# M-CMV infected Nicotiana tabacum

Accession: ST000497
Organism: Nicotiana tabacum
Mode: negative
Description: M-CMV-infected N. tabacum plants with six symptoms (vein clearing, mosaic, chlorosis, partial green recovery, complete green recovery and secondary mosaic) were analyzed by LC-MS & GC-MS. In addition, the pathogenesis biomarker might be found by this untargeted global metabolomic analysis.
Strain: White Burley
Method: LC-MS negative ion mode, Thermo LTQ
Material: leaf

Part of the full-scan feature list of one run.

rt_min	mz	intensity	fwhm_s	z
0.62	150.9	8.6e3	2	-
0.62	404.9	8.2e3	2	-
0.62	383.0	7.1e3	2	-
0.62	346.1	6.5e3	2	-
0.62	347.1	6.4e3	2	-
0.62	304.0	5.5e3	2	-
0.63	135.0	6.1e5	2	1
0.63	105.0	3.9e4	2	-
0.63	81.0	3.0e4	2	-
0.63	171.1	1.7e4	2	-
0.63	309.0	1.6e4	2	-
0.63	252.9	1.3e4	2	-
0.63	83.0	1.0e4	2	-
0.63	210.9	9.8e3	2	-
0.63	109.0	9.2e3	1	-
0.63	111.0	8.5e3	2	-
0.63	264.9	8.3e3	4	-
0.63	228.9	8.1e3	2	-
0.63	175.0	6.7e3	2	-
0.63	201.0	6.5e3	2	-
0.63	184.1	5.6e3	2	-
0.63	234.9	1.9e4	2	-
0.63	198.0	1.6e4	2	-
0.63	138.0	1.4e4	2	-
0.63	237.0	1.3e4	3	-
0.63	292.1	1.1e4	2	-
0.63	254.0	8.7e3	3	-
0.63	220.0	7.8e3	3	-
0.63	310.0	6.9e3	2	-
0.63	238.9	5.6e3	2	-
0.63	310.9	5.3e3	2	-
0.64	125.0	5.7e4	3	-
0.64	236.0	2.8e4	2	-
0.64	236.8	1.3e4	2	-
0.64	336.8	1.1e4	2	-
0.64	210.0	1.1e4	3	-
0.64	337.8	8.6e3	2	-
0.64	237.9	6.6e3	3	-
0.64	438.7	6.4e3	2	-
0.64	335.8	6.1e3	2	-
0.64	436.7	5.9e3	3	-
0.65	162.9	2.3e5	2	1
0.65	162.0	1.3e5	2	-
0.65	263.9	4.4e4	2	-
0.65	262.9	4.2e4	2	-
0.65	362.7	2.3e4	2	-
0.65	364.8	2.2e4	3	-
0.65	363.8	2.1e4	3	-
0.65	261.0	1.9e4	3	-
0.65	465.8	1.6e4	2	1
0.65	501.6	1.1e4	3	-
0.65	603.8	1.0e4	2	1
0.65	566.7	8.9e3	3	-
0.65	463.7	6.9e3	3	-
0.65	437.7	5.7e3	2	-
0.65	467.8	5.6e3	3	-
0.66	124.0	2.3e5	3	-
0.66	260.8	2.6e4	3	-
0.66	464.7	1.4e4	2	-
0.66	361.7	1.4e4	2	-
0.66	360.7	1.3e4	3	-
0.66	502.8	1.2e4	2	1
0.66	400.7	1.2e4	3	-
0.66	131.1	1.1e4	4	-
0.66	108.1	9.6e3	3	-
0.66	565.6	8.3e3	2	-
0.66	401.7	7.4e3	2	-
0.66	500.7	7.2e3	2	-
0.66	398.6	7.2e3	2	-
0.66	667.7	6.9e3	3	1
0.66	666.7	5.8e3	3	-
0.66	399.8	5.7e3	4	-
0.66	299.8	5.4e3	2	-
0.66	704.8	5.2e3	3	1
0.66	248.1	1.8e4	3	-
0.66	245.0	1.0e4	4	-
0.66	246.0	9.9e3	2	-
0.66	247.0	7.2e3	5	-
0.67	249.1	1.3e5	2	1
0.67	145.1	4.4e4	3	-
0.67	411.1	3.5e4	3	1
0.67	286.0	2.9e4	2	-
0.67	332.1	2.1e4	3	1
0.67	118.2	1.8e4	2	-
0.67	287.0	1.4e4	2	1
0.67	268.0	1.3e4	2	-
0.67	285.2	1.2e4	2	-
0.67	117.1	8.1e3	7	-
0.67	448.9	7.1e3	2	-
0.67	284.2	6.6e3	3	-
0.67	370.0	5.9e3	3	-
0.67	230.1	5.8e3	2	-
0.67	325.0	5.7e3	3	-
0.68	186.1	4.3e5	2	1
0.68	185.3	1.8e5	2	-
0.68	373.1	8.4e4	3	1
0.68	184.3	5.3e4	2	-
0.68	232.1	4.1e4	2	1
0.68	372.2	3.4e4	3	-
0.68	222.1	3.1e4	2	-
0.68	149.1	2.2e4	5	-
0.68	167.2	1.7e4	2	-
0.68	129.1	1.7e4	7	-
0.68	224.1	1.7e4	3	-
0.68	105.1	1.6e4	3	1
0.68	410.1	1.5e4	2	-
0.68	102.1	1.2e4	8	-
0.68	168.2	1.1e4	2	-
0.68	231.1	1.1e4	2	-
0.68	371.1	1.1e4	3	-
0.68	305.3	9.3e3	2	-
0.68	322.1	8.8e3	3	1
0.68	166.2	8.0e3	6	-
0.68	403.0	7.1e3	3	-
0.68	377.9	7.1e3	3	-
0.68	221.2	6.9e3	2	-
0.68	408.9	6.8e3	2	-
0.68	381.2	6.7e3	2	-
0.68	349.0	6.3e3	3	-
0.68	183.2	6.3e3	3	-
0.68	270.0	6.1e3	2	-
0.68	104.0	5.6e3	5	-
0.68	635.2	5.4e3	2	-
0.68	433.1	5.3e3	3	-
0.68	636.1	5.3e3	2	-
0.69	179.1	3.3e5	2	1
0.69	366.0	5.1e4	2	1
0.69	404.0	2.1e4	2	-
0.69	359.0	1.8e4	2	1
0.69	341.2	1.2e4	2	1
0.69	426.0	6.4e3	3	-
0.69	151.2	5.8e3	4	-
0.69	148.2	5.6e3	3	-
0.69	193.0	5.4e3	4	-
0.69	133.0	9.8e4	5	1
0.69	242.0	6.0e4	4	1
0.69	225.0	2.2e4	3	-
0.69	89.0	2.2e4	11	-
0.69	215.1	2.1e4	2	1
0.69	278.9	1.2e4	4	-
0.69	143.1	9.9e3	3	-
0.69	88.1	8.3e3	9	-
0.69	217.1	7.4e3	3	-
0.69	226.0	7.2e3	3	-
0.69	314.9	6.7e3	4	-
0.69	396.9	6.5e3	3	-
0.70	87.0	2.5e4	3	-
0.71	175.1	1.4e4	2	1
0.71	207.9	1.1e4	2	-
0.71	337.1	5.3e3	3	-
0.72	364.1	1.3e4	2	-
0.72	103.1	8.6e3	7	-
0.72	173.1	6.4e3	10	-
0.72	368.1	5.8e3	5	-
0.72	91.0	4.9e4	3	1
0.72	360.7	5.9e3	4	-
0.73	160.9	1.0e5	8	-
0.73	119.0	1.4e4	24	-
0.73	355.1	7.2e3	3	1
0.73	137.0	6.8e3	5	-
0.73	121.0	6.4e3	83	-
0.74	114.1	9.2e3	2	-
0.74	200.9	7.5e3	7	-
0.74	260.2	5.6e3	2	-
0.75	259.0	6.3e3	3	-
0.76	415.2	6.3e4	3	1
0.76	453.2	1.4e4	3	1
0.76	437.2	8.5e3	3	1
0.76	253.1	3.8e4	2	1
0.76	160.3	2.2e4	2	-
0.78	158.1	1.4e4	2	-
0.79	284.1	8.3e3	2	-
0.80	188.1	9.7e3	2	-
0.82	422.9	2.7e4	2	1
0.82	379.1	6.6e3	2	-
0.83	341.1	3.7e5	2	1
0.83	683.1	4.6e4	2	1
0.83	363.1	2.9e4	3	1
0.83	404.2	2.8e4	3	1
0.83	387.1	1.7e4	2	1
0.83	705.1	1.6e4	2	1
0.83	721.2	1.2e4	2	1
0.83	743.2	6.1e3	2	1
0.83	421.0	5.8e3	3	-
0.83	422.1	5.3e3	2	-
0.87	116.1	1.6e4	3	-
0.89	174.0	6.6e3	3	-
1.00	222.7	9.5e3	14	-
1.07	151.0	3.0e5	2	1
1.07	209.0	2.0e4	3	1
1.07	343.0	1.5e4	2	1
1.11	279.1	5.4e3	2	1
1.16	330.1	6.0e4	3	1
1.17	246.9	3.9e4	2	1
1.17	123.1	1.3e4	2	-
1.17	203.2	7.9e3	1	1
1.17	218.0	1.0e5	1	1
1.18	309.1	9.9e3	1	1
1.18	180.0	9.4e3	5	-
1.22	168.0	2.4e4	3	1
